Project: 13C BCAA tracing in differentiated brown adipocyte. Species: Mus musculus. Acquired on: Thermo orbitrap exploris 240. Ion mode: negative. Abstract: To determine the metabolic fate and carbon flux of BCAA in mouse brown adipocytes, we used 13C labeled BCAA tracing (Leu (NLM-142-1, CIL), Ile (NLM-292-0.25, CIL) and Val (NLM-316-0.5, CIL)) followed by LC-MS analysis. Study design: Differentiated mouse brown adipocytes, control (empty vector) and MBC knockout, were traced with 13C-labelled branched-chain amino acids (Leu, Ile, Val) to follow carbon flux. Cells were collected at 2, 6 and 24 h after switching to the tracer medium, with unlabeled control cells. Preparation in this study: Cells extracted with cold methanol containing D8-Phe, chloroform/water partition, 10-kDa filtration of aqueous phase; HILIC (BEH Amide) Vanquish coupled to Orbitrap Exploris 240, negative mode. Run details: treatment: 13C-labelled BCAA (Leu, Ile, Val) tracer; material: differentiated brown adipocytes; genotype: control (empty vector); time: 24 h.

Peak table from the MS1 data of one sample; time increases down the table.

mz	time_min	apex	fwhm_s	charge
321.0174	6.32	3.6e5	4	-
73.0295	6.32	3.0e5	31	-
279.0068	6.32	2.8e5	4	-
452.0188	6.32	2.7e5	3	-
194.9639	6.32	2.7e5	3	-
153.9816	6.32	2.5e5	3	-
137.9867	6.32	2.4e5	4	-
410.0082	6.32	2.0e5	3	-
324.0248	6.32	1.8e5	3	-
207.9377	6.32	1.7e5	3	-
154.0622	6.32	1.6e5	4	-
541.0101	6.32	1.5e5	3	-
76.0395	6.32	1.4e5	22	-
205.9895	6.32	1.3e5	5	-
583.0209	6.32	1.2e5	3	-
282.9773	6.32	1.2e5	4	-
336.9914	6.32	1.2e5	3	-
208.9850	6.32	1.1e5	3	-
323.9919	6.32	1.1e5	3	-
294.0142	6.32	1.1e5	3	-
425.9821	6.32	1.1e5	3	-
79.9573	6.32	1.0e5	4	-
304.0709	6.32	1.0e5	3	-
165.9710	6.32	1.0e5	4	-
283.9743	6.32	1.0e5	4	-
208.9640	6.32	9.9e4	4	-
556.9842	6.32	9.9e4	3	-
444.1477	6.32	9.3e4	3	-
540.0843	6.32	9.0e4	3	-
467.9928	6.32	8.9e4	3	-
109.0098	6.32	8.4e4	3	-
148.9399	6.32	7.6e4	3	-
305.0450	6.34	5.6e5	6	1
122.9758	6.34	4.0e5	4	-
179.0561	6.34	1.9e5	7	-
161.0455	6.34	1.5e5	22	-
292.0835	6.34	1.4e5	4	-
165.0193	6.34	1.2e5	7	-
330.0404	6.34	1.2e5	5	-
165.0529	6.34	1.2e5	15	-
